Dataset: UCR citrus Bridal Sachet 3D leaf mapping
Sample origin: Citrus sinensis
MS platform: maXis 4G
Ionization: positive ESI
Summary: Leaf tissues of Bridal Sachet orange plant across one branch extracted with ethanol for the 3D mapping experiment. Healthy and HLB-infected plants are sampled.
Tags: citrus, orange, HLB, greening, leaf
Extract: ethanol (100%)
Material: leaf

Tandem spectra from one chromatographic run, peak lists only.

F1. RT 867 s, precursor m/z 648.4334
89.054 <0.20>
90.973 <0.07>
122.066 <0.08>
133.084 <0.10>
165.093 <0.14>
177.104 <0.09>
188.103 <0.08>
226.956 <0.09>
233.192 <0.17>
243.151 <0.10>
277.214 <0.17>
283.178 <0.10>
331.941 <0.13>
358.890 <0.11>
399.938 <0.09>
478.776 <0.08>
544.813 <0.09>
581.381 <0.40>
581.428 <0.09>
582.370 <0.14>
635.371 <0.08>
648.431 <1.00>

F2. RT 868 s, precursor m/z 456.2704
89.056 <0.07>
121.061 <0.06>
124.076 <0.04>
133.076 <0.05>
149.092 <0.04>
177.106 <0.06>
185.075 <0.04>
188.098 <0.04>
204.107 <0.05>
227.129 <0.05>
233.189 <0.05>
276.149 <0.09>
288.158 <0.04>
320.172 <0.05>
375.211 <0.05>
377.209 <0.04>
393.214 <0.05>
445.279 <0.08>
446.280 <0.04>
450.767 <0.05>
453.785 <0.05>
456.268 <1.00>

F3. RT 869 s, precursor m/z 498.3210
87.039 <0.04>
89.056 <0.03>
133.083 <0.09>
158.959 <0.05>
177.111 <0.06>
199.122 <0.03>
209.112 <0.04>
226.952 <0.16>
233.190 <0.04>
244.155 <0.03>
259.203 <0.04>
277.214 <0.04>
324.228 <0.03>
430.767 <0.05>
485.310 <0.03>
486.821 <0.05>
489.301 <0.11>
494.317 <0.10>
495.255 <0.06>
495.319 <1.00>
496.324 <0.26>
498.324 <0.05>

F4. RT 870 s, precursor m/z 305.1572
91.060 <0.02>
138.906 <0.03>
162.990 <0.02>
184.886 <0.01>
203.116 <0.01>
212.213 <0.01>
212.238 <0.01>
301.073 <0.02>
303.136 <0.14>
305.157 <1.00>

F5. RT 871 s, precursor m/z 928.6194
89.057 <0.08>
121.061 <0.06>
133.083 <0.14>
165.088 <0.07>
233.189 <0.24>
277.083 <0.05>
277.213 <0.14>
329.032 <0.05>
362.935 <0.06>
453.855 <0.05>
519.354 <0.05>
523.880 <0.05>
559.931 <0.05>
625.388 <0.08>
625.976 <0.05>
664.253 <0.05>
757.472 <0.10>
759.468 <0.10>
845.520 <0.05>
911.611 <0.07>
912.601 <0.10>
928.617 <1.00>

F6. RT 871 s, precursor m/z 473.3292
89.055 <0.53>
133.083 <0.66>
165.088 <0.27>
166.093 <0.30>
177.110 <0.45>
200.952 <0.23>
210.114 <0.25>
232.127 <0.45>
233.193 <0.59>
277.217 <0.42>
304.196 <0.24>
408.749 <0.31>
409.252 <0.47>
411.232 <1.00>
411.733 <0.21>
459.283 <0.36>
464.823 <0.20>
465.301 <0.24>
467.295 <0.65>
467.787 <0.20>
471.353 <0.23>
473.334 <0.63>

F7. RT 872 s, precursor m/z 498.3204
89.056 <0.12>
121.062 <0.07>
133.083 <0.14>
166.088 <0.04>
175.094 <0.04>
177.111 <0.07>
188.102 <0.06>
199.092 <0.05>
226.953 <0.15>
233.188 <0.06>
277.217 <0.08>
321.250 <0.04>
362.923 <0.07>
430.767 <0.07>
433.246 <0.09>
433.749 <0.06>
487.327 <0.05>
489.309 <0.10>
489.809 <0.10>
494.308 <0.04>
495.320 <1.00>
496.325 <0.31>

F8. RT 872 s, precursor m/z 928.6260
87.041 <0.06>
89.057 <0.10>
133.081 <0.17>
200.860 <0.04>
216.921 <0.09>
226.952 <0.15>
233.188 <0.12>
234.195 <0.08>
277.215 <0.15>
290.098 <0.04>
331.173 <0.05>
336.938 <0.05>
430.918 <0.04>
479.876 <0.04>
654.829 <0.04>
683.388 <0.04>
757.465 <0.06>
801.495 <0.08>
911.594 <0.08>
912.596 <0.07>
926.644 <0.04>
928.622 <1.00>

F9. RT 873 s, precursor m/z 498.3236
89.056 <0.04>
90.974 <0.05>
133.085 <0.11>
210.112 <0.05>
219.128 <0.03>
226.951 <0.30>
232.127 <0.05>
233.080 <0.03>
233.192 <0.03>
254.141 <0.04>
277.217 <0.08>
362.935 <0.08>
430.767 <0.04>
431.270 <0.05>
433.745 <0.06>
486.829 <0.06>
489.298 <0.07>
495.263 <0.10>
495.322 <1.00>
495.840 <0.03>
496.327 <0.16>
498.324 <0.06>

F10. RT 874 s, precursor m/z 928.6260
89.057 <0.14>
133.085 <0.10>
147.080 <0.09>
155.065 <0.04>
158.963 <0.05>
177.106 <0.07>
216.922 <0.04>
226.952 <0.12>
233.191 <0.17>
276.124 <0.05>
277.070 <0.05>
277.216 <0.11>
359.902 <0.04>
460.878 <0.04>
479.260 <0.04>
701.406 <0.04>
757.475 <0.12>
758.469 <0.06>
801.508 <0.04>
911.581 <0.05>
912.592 <0.04>
928.624 <1.00>

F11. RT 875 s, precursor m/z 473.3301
89.056 <0.27>
121.063 <0.48>
133.084 <1.00>
165.089 <0.28>
166.090 <0.29>
177.111 <0.24>
178.108 <0.15>
188.103 <0.18>
221.133 <0.18>
232.131 <0.24>
276.157 <0.15>
315.228 <0.16>
318.224 <0.14>
323.736 <0.17>
408.760 <0.18>
411.220 <0.15>
451.230 <0.16>
459.292 <0.30>
464.812 <0.26>
465.313 <0.26>
467.300 <0.39>
471.337 <0.21>

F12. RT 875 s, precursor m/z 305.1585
91.053 <0.03>
113.060 <0.03>
118.038 <0.04>
119.053 <0.03>
120.947 <0.03>
212.239 <0.15>
213.239 <0.04>
215.131 <0.03>
223.003 <0.01>
248.105 <0.03>
303.141 <0.05>
305.157 <1.00>

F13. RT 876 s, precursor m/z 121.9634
121.063 <0.06>
121.963 <1.00>
122.070 <0.05>

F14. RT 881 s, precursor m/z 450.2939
81.026 <0.13>
131.071 <0.17>
133.083 <0.27>
144.074 <0.13>
155.099 <0.14>
178.111 <0.14>
254.152 <0.15>
268.801 <0.12>
291.930 <0.11>
303.873 <0.12>
304.826 <0.12>
337.161 <0.22>
341.209 <0.13>
372.368 <0.12>
399.217 <0.14>
404.393 <0.13>
408.065 <0.12>
418.847 <0.11>
421.510 <0.24>
439.247 <0.23>
447.981 <0.13>
450.289 <1.00>

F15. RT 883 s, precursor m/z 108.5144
77.992 <0.11>
85.004 <0.04>
86.002 <0.09>
87.001 <1.00>
87.033 <0.05>
90.944 <0.03>
93.014 <0.03>
93.953 <0.03>
95.010 <0.09>
95.028 <0.09>
96.005 <0.60>
97.004 <0.08>
98.014 <0.14>
99.946 <0.07>
105.009 <0.10>
106.012 <0.09>

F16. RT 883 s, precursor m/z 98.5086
86.001 <0.05>
87.000 <1.00>
87.998 <0.12>
90.944 <0.13>
92.946 <0.04>
96.006 <0.81>
96.101 <0.02>
96.990 <0.15>
97.004 <0.22>

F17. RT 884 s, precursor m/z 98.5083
77.994 <0.08>
86.001 <0.03>
87.000 <1.00>
88.000 <0.08>
88.018 <0.03>
89.119 <0.02>
90.944 <0.10>
90.976 <0.03>
95.010 <0.04>
96.005 <0.84>
96.058 <0.02>
96.087 <0.02>
96.124 <0.01>
97.005 <0.23>

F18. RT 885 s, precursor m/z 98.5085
77.995 <0.06>
79.011 <0.01>
86.002 <0.12>
87.000 <1.00>
87.032 <0.03>
88.002 <0.05>
88.018 <0.03>
90.942 <0.04>
92.945 <0.05>
93.969 <0.01>
96.005 <0.67>
96.073 <0.02>
97.006 <0.24>

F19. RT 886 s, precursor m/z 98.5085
86.003 <0.09>
87.000 <0.89>
87.104 <0.03>
89.992 <0.03>
90.948 <0.03>
95.010 <0.03>
96.006 <1.00>
97.005 <0.21>

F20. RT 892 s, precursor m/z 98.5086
77.997 <0.05>
87.000 <1.00>
88.000 <0.04>
89.935 <0.03>
90.944 <0.03>
95.007 <0.02>
96.005 <0.98>
96.113 <0.02>
97.004 <0.07>

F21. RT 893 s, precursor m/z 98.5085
77.994 <0.02>
86.000 <0.02>
87.000 <1.00>
89.000 <0.02>
89.961 <0.01>
90.945 <0.05>
95.010 <0.02>
95.974 <0.01>
96.005 <0.71>
97.008 <0.01>

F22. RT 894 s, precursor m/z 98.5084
77.995 <0.02>
78.995 <0.02>
86.002 <0.07>
87.000 <0.89>
88.001 <0.08>
88.017 <0.03>
88.949 <0.02>
89.962 <0.01>
90.942 <0.06>
95.008 <0.02>
96.006 <1.00>
96.966 <0.01>
97.006 <0.06>

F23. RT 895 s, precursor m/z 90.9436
79.016 <0.12>
87.000 <1.00>
87.114 <0.05>
88.001 <0.31>
88.020 <0.35>

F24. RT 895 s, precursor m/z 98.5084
77.993 <0.04>
82.993 <0.02>
86.005 <0.05>
87.000 <0.86>
87.999 <0.02>
88.019 <0.01>
90.945 <0.03>
95.010 <0.02>
96.005 <1.00>
96.033 <0.01>
97.008 <0.02>

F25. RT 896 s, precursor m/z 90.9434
77.992 <0.16>
86.923 <0.15>
86.999 <1.00>
88.000 <0.72>
88.019 <0.29>
90.947 <0.13>

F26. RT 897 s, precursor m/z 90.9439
76.929 <0.07>
86.946 <0.07>
87.001 <1.00>
87.952 <0.03>
88.000 <0.04>
90.942 <0.21>

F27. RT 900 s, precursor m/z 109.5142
77.995 <0.33>
78.997 <0.08>
86.002 <0.27>
87.001 <1.00>
90.940 <0.07>
94.040 <0.11>
96.006 <0.29>
97.003 <0.08>
99.945 <0.25>
100.940 <0.08>
106.960 <0.06>
